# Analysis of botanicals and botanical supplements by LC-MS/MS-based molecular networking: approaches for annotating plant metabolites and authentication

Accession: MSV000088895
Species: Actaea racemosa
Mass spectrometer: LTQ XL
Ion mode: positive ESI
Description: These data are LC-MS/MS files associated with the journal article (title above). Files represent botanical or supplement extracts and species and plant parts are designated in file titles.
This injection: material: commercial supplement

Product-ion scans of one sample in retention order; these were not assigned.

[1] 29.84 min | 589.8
**above 30% of base peak** 265.1 309.4 413.4 531.5 557.5 558.6 571.5 572.5 584.2 589.6
**5-30%** 216.0 269.3 291.5 307.2 329.3 350.1 371.1 373.4 383.3 429.1 463.2 490.7 527.9 529.2 532.3 544.2 552.7 574.3

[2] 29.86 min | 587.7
**above 30% of base peak** 312.2 529.5 555.6 569.6 587.6
**5-30%** 236.2 281.3 284.4 285.3 286.1 314.5 320.5 329.7 351.2 355.4 395.4 453.5 503.7 523.6 527.4 528.6 551.0 558.2 563.7 570.5 571.5 578.4 579.5

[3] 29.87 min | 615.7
**above 30% of base peak** 179.0 363.2 531.5 532.5
**5-30%** 177.0 180.0 195.0 263.1 279.1 364.4 447.4 557.5 571.9 583.4 615.5
**below 5%** 280.1 431.6 439.3 483.5 487.4 555.6 559.6 569.4 581.4 584.5 597.5 598.5 606.6

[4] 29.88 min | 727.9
**above 30% of base peak** 667.4 669.7 670.9 727.6
**5-30%** 499.5 515.3 550.5 569.6 641.6 642.6 652.7 659.1 668.3 681.3 695.7 709.6 710.4 718.2
**below 5%** 431.3 463.3 522.3 611.7 625.6 627.9 629.5 637.2 643.8 656.8

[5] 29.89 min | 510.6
**above 30% of base peak** 479.5
**5-30%** 230.3 235.1 248.3 271.9 283.2 292.9 309.1 330.4 367.0 370.8 395.2 443.4 447.5 467.5 473.5 474.4 475.3 477.4 478.5 480.5 481.2 491.9 492.7 493.5 494.6 501.4 510.3

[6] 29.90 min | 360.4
**above 30% of base peak** 227.2 240.3 268.4
**5-30%** 217.3 225.2 226.1 242.3 259.1 297.1 300.3 325.4 328.3 329.2 337.7 341.7 346.3 360.4
**below 5%** 102.9 121.2 179.2 236.1 296.3 315.2 317.5 318.2 333.3 343.2 351.2

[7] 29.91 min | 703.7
**above 30% of base peak** 329.4 635.5
**5-30%** 294.3 397.2 405.2 419.4 433.6 447.4 467.4 573.6 636.5 643.5 645.8 670.7 685.3 698.7 703.6
**below 5%** 309.0 461.4 503.7 551.7 561.4 591.4 634.8 641.8 642.7 667.7 686.4

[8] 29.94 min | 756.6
**above 30% of base peak** 697.7 698.9 723.6
**5-30%** 287.1 359.1 461.4 468.3 471.4 501.6 615.8 630.2 633.0 641.7 667.7 668.8 687.9 712.2 724.6 726.8 727.9 737.7 738.5 740.1 740.8 746.8 748.0 749.4 756.7

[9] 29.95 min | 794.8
**above 30% of base peak** 669.2 730.0 735.6 754.8 763.0 770.4 794.9
**5-30%** 283.1 419.3 439.6 493.6 523.4 527.5 561.4 591.8 640.8 658.5 659.3 693.8 696.9 721.0 738.2 742.3 757.5 763.9 776.8 778.0 778.9

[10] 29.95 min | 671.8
**above 30% of base peak** 671.4
**5-30%** 311.7 312.4 365.5 530.7 585.2 596.9 613.5 639.4 640.5 653.1 659.8
**below 5%** 251.4 372.5 471.2 527.7 555.6 558.0 559.0 592.9 597.7 601.2 603.2 630.6 641.6 650.3 655.2 663.0

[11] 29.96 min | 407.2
**above 30% of base peak** 349.2 375.4 389.3 407.3
**5-30%** 195.1 227.0 267.3 271.0 283.4 302.2 304.5 306.4 319.2 320.2 328.0 335.6 339.2 342.0 345.4 346.2 347.3 360.2 363.2 366.6 370.2 374.4 388.3
**below 5%** 298.9

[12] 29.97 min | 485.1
**above 30% of base peak** 329.2 453.4 466.8 467.5
**5-30%** 189.0 197.3 227.2 277.3 330.3 343.2 344.3 345.3 349.1 356.1 362.2 379.3 409.5 411.2 414.6 416.3 417.0 420.9 423.9 424.5 425.5 426.4 447.4 452.6

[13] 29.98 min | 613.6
**above 30% of base peak** 613.6
**5-30%** 309.2 395.6 581.5 585.0 595.8
**below 5%** 209.0 298.2 307.3 311.2 327.4 369.6 431.9 473.0 476.9 483.2 485.2 497.0 538.3 539.6 545.6 553.8 562.2 577.8 580.6 582.6 595.1 596.7

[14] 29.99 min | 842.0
**above 30% of base peak** 781.9 783.8 823.9
**5-30%** 561.7 585.6 639.6 684.1 685.7 705.4 725.9 730.0 739.9 741.7 751.1 753.7 763.0 764.6 767.8 773.7 783.0 784.8 809.6 812.0 814.2 822.8 825.0
**below 5%** 617.6 754.6

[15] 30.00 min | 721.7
**above 30% of base peak** 380.4 397.4 437.4 493.5 533.5 689.8
**5-30%** 211.0 227.2 285.1 381.3 398.4 438.4 442.7 465.4 466.5 479.5 517.5 521.4 522.5 534.5 584.9 607.5 635.6 685.3 702.7 704.8 705.6 706.2

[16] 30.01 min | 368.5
**above 30% of base peak** 337.3 368.5
**5-30%** 232.0 281.1 301.2 311.0 324.6 327.2 336.2 350.4
**below 5%** 108.7 146.1 160.0 169.1 186.7 190.2 212.1 239.2 246.4 267.0 279.1 294.2 299.2 307.2 308.5 321.5 323.1 351.4

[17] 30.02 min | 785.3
**above 30% of base peak** 532.6 700.7 725.9 727.0 728.0 754.0 766.9 767.8 785.6
**5-30%** 263.3 513.8 533.6 603.6 641.7 649.1 683.8 695.8 697.6 711.7 717.2 717.9 723.6 729.3 739.0 740.0 741.6 749.5 752.8

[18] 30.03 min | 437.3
**above 30% of base peak** 301.2 369.2 437.3
**5-30%** 353.1 368.6 377.2 379.4 404.6 405.5 419.4
**below 5%** 183.0 223.1 251.3 252.1 267.1 279.2 326.0 337.3 341.5 344.1 347.4 375.3 378.3 391.4 393.1 407.2 418.2 421.2

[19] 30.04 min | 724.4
**above 30% of base peak** 637.5 691.7 692.8
**5-30%** 347.4 393.7 397.3 398.2 399.2 420.4 437.4 439.6 469.2 482.5 511.2 533.5 535.5 575.4 632.6 639.8 678.1 679.9 688.6 693.8 695.1 701.0 706.0 706.8 707.4

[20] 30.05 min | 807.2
**above 30% of base peak** 771.7
**5-30%** 541.9 670.9 749.3 770.9 774.6 775.5 788.8 789.8 791.4 800.5
**below 5%** 250.1 331.3 553.4 591.4 605.5 652.6 670.2 678.6 738.5 744.9 760.5 782.9 784.6 786.8 787.5 790.5 797.6

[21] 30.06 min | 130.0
**above 30% of base peak** 74.0 99.9 130.1
**5-30%** 56.9 97.9 101.9
**below 5%** 71.7 83.9 120.1

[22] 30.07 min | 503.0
**above 30% of base peak** 281.2 435.0 443.4 459.3 471.5 485.3
**5-30%** 233.2 249.3 251.6 265.6 345.3 366.8 375.3 383.3 403.1 410.5 415.3 429.5 437.5 442.3 445.4 462.2 467.5 470.4 472.7 484.4 493.5 494.9

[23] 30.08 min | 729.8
**above 30% of base peak** 645.7 655.6 661.1 667.5 669.7 670.7 671.8 673.8 697.2 697.9 699.6 711.4 730.0
**5-30%** 473.1 481.5 497.6 566.7 575.1 603.4 611.7 613.6 615.6 627.8 641.4 660.3 687.5 701.1 720.7

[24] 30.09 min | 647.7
**above 30% of base peak** 367.2 423.3 424.3 479.3 629.9
**5-30%** 281.9 307.3 335.2 366.6 368.3 380.3 387.3 449.7 480.4 488.2 489.5 502.5 521.8 535.3 559.6 566.2 589.5 591.4 595.4 601.4 615.4 638.8 647.8

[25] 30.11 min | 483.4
**above 30% of base peak** 329.3 343.2 451.3 452.3 465.4
**5-30%** 170.8 212.0 225.1 279.2 295.2 330.2 335.1 337.1 353.2 380.6 395.3 406.7 411.6 414.0 415.2 423.4 425.0 434.3 450.3 464.6 474.2 474.9 483.4

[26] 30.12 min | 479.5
**above 30% of base peak** 411.1
**5-30%** 221.0 343.2 397.6 404.5 419.4 421.4 447.3 461.4 479.4
**below 5%** 186.1 226.8 265.1 283.5 329.3 333.0 352.8 365.2 379.3 387.3 391.4 392.4 405.4 433.2 443.6 446.3 448.2 450.7

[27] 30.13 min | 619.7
**above 30% of base peak** 601.3 619.7
**5-30%** 179.0 181.0 314.2 335.5 340.4 357.1 367.1 377.5 417.4 483.2 493.5 495.6 501.7 527.5 534.0 534.6 535.8 551.1 561.6 568.6 570.1 583.8 587.3 588.8 603.9 610.4

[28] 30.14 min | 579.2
**above 30% of base peak** 351.3 443.3 453.5 492.5 510.0 511.2 519.3 528.5 546.8 547.5 561.6 562.4 563.5 578.9
**5-30%** 295.3 337.5 377.3 423.5 477.6 491.4 518.1 521.5 534.8 542.7 560.8 564.4 565.3 570.4

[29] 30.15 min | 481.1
**above 30% of base peak** 413.1 481.4
**5-30%** 345.2 411.9 448.6 449.5 462.3 463.4 464.3 472.0
**below 5%** 221.1 227.2 319.5 335.6 343.5 344.5 346.6 349.2 351.4 395.3 406.5 421.2 423.3 434.3 435.5 438.5 445.2 450.7

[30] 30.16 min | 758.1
**above 30% of base peak** 281.1
**5-30%** 249.0 265.1 298.8 325.2 341.0 355.1 415.1 429.1 503.2 697.8 699.7 700.9 725.8 726.8 728.2 740.0
**below 5%** 250.9 267.0 327.0 502.5 660.6 669.8 681.6 683.8 713.9 744.4 757.9

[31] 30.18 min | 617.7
**above 30% of base peak** 179.0 364.3 481.2 532.5 533.6
**5-30%** 180.1 181.0 195.0 211.0 264.0 280.1 339.4 361.3 363.4 365.3 531.3 534.5 543.4 545.2 549.2 553.6 557.6 559.8 585.5 599.5 600.7 609.1 617.4

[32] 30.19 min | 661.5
**above 30% of base peak** 593.2 625.7 643.0
**5-30%** 370.4 377.6 405.4 411.5 469.9 495.7 518.5 524.8 546.7 553.6 569.7 573.7 587.6 601.4 602.8 605.6 611.8 619.8 626.8 628.5 629.8 642.2 643.9 644.6 651.7

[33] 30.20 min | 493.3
**above 30% of base peak** 327.4
**5-30%** 349.3 365.5 379.2 418.5 424.6 425.4 433.4 460.6 461.4 462.4 474.6 475.5 476.1 486.6
**below 5%** 210.1 215.3 223.2 270.3 317.3 364.4 376.6 435.3 447.2 449.4 483.5 484.2 493.6

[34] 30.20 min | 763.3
**above 30% of base peak** 281.0 282.1 283.1 507.1 731.6
**5-30%** 265.0 267.0 284.1 285.1 300.0 329.0 341.1 343.1 344.0 345.1 356.7 417.2 430.3 431.2 432.3 433.2 504.6 505.4 506.3 730.5 744.9 745.7 763.5

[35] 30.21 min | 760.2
**above 30% of base peak** 281.0 282.0
**5-30%** 249.0 250.0 265.0 267.0 283.1 298.7 325.0 327.1 341.0 342.1 343.1 355.1 415.1 416.1 429.1 430.1 431.2 503.1 504.1 505.0
**below 5%** 266.0 299.8 325.9 356.2 417.1 741.8

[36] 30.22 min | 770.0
**above 30% of base peak** 711.9 712.9
**5-30%** 491.3 492.7 513.6 569.7 632.9 656.0 669.7 685.6 701.3 702.1 709.7 711.1 723.2 724.8 726.1 726.8 748.3 751.8 752.8
**below 5%** 497.4 532.8 542.7 575.6 682.0 753.8 770.1

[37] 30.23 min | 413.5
**above 30% of base peak** 301.2
**5-30%** 170.9 189.0 302.2 329.2 345.2 355.2 381.3 395.5
**below 5%** 154.7 225.1 267.3 270.3 273.0 283.2 287.1 289.3 307.5 311.1 313.5 321.3 325.2 338.2 339.5 346.3 351.4 382.3 396.6

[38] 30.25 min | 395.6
**above 30% of base peak** 327.2 363.2
**5-30%** 200.8 211.1 221.2 251.1 258.8 263.0 273.4 280.2 303.2 307.1 310.4 311.3 321.3 328.1 333.4 335.3 336.3 337.4 344.8 351.3 354.1 361.4 364.1 377.4 380.8
**below 5%** 296.2

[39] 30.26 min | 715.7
**above 30% of base peak** 497.5 656.9 683.8 715.7
**5-30%** 393.5 396.7 459.4 495.6 501.7 541.6 578.8 613.7 623.8 627.8 642.0 643.7 646.9 647.6 653.7 655.1 655.8 657.9 658.5 669.8 671.5 682.9 684.8 697.8

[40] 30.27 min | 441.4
**above 30% of base peak** 315.2 409.3
**5-30%** 135.1 170.9 189.0 227.0 308.1 309.1 329.2 347.4 359.0 373.1 381.3 397.4 423.5 432.1
**below 5%** 237.1 253.1 255.4 301.4 340.0 355.0 365.0 367.3 396.4 418.8 425.2 441.3

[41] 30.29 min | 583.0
**above 30% of base peak** 210.1 282.7 300.5 364.4 446.4 447.0 451.2 464.2 473.9 493.8 510.1 514.9 522.7 525.5 550.6 551.5 565.7 567.6 573.0
**5-30%** 242.9 273.6 316.2 435.6 457.2 533.1 544.8 572.1 573.8

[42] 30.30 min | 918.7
**above 30% of base peak** 850.9 858.1 876.0 883.8 899.9
**5-30%** 633.8 677.8 685.9 697.6 732.6 740.2 741.2 754.0 762.6 778.9 782.2 782.9 820.0 829.8 855.7 858.8 861.2 882.0 886.1 887.1 896.7 901.3 907.3

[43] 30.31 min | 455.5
**above 30% of base peak** 315.2 329.3
**5-30%** 171.0 369.6 386.9 387.6 395.4 397.3 422.7 423.4 437.3
**below 5%** 181.2 198.6 201.0 241.2 250.9 275.9 299.0 320.5 327.4 330.3 348.4 351.4 367.2 372.2 381.4 385.8 424.4

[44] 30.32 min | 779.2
**above 30% of base peak** 642.9 694.8 715.5 732.0 743.9 745.5 746.6 747.8
**5-30%** 324.1 335.3 381.5 449.7 525.4 556.5 575.1 583.4 599.7 609.9 623.0 635.5 694.0 695.5 706.5 711.2 718.5 724.8 736.6 761.6

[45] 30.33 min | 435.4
**above 30% of base peak** 347.3 366.9 375.3 377.3 389.6 403.3 417.2 435.4
**5-30%** 201.1 206.1 227.0 261.1 264.7 289.5 291.1 293.1 299.1 307.3 333.5 337.1 384.5 391.3 399.5 407.8 412.7 418.8 419.6 424.8

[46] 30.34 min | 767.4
**above 30% of base peak** 767.2
**5-30%** 283.1 285.1 286.0 314.9 331.1 489.2 494.9 563.1 589.6 630.9 641.2 668.0 679.5 695.2 698.6 699.5 709.9 712.0 724.1 726.5 734.6 735.9 738.3 748.7 749.6 750.4
**below 5%** 605.4

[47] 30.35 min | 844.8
**above 30% of base peak** 783.9 784.8 786.0 825.8
**5-30%** 293.3 403.8 485.4 535.7 587.6 631.7 643.9 683.5 685.8 709.0 713.8 727.8 739.9 770.0 770.9 781.9 782.9 786.9 798.0 799.1 809.5 812.0 826.8 844.6

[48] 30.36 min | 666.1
**above 30% of base peak** 283.3 309.6 440.5 445.0 489.5 498.8 505.3 519.5 521.7 633.5 647.4 648.1 649.4
**5-30%** 311.4 407.6 430.4 493.5 544.7 547.5 577.4 586.6 607.6 609.4 610.8 628.0 634.7 636.6 656.8

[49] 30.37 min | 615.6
**above 30% of base peak** 178.9 279.2 363.3 531.5
**5-30%** 180.1 194.9 263.1 280.1 364.3 447.4 532.6 615.5
**below 5%** 193.0 196.0 209.1 264.3 353.2 439.6 454.6 479.4 487.1 528.7 547.2 555.8 583.6 597.7 598.5 606.8

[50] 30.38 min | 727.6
**above 30% of base peak** 669.7 727.7
**5-30%** 612.9 659.0 667.4 671.0 694.7 709.8
**below 5%** 273.0 303.5 331.3 351.4 399.4 443.2 583.6 585.9 590.9 591.5 600.9 602.6 641.8 661.3 668.7 690.6 695.6 700.0 702.1 709.0

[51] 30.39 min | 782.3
**above 30% of base peak** 498.6 501.6 593.7 667.4 673.5 678.7 681.6 691.2 713.3 721.6 722.6 723.8 737.9 744.1 748.1 749.6 751.6 759.2 763.7 764.8
**5-30%** 578.7 641.8 662.8 671.7 706.8 714.2 732.0 735.8
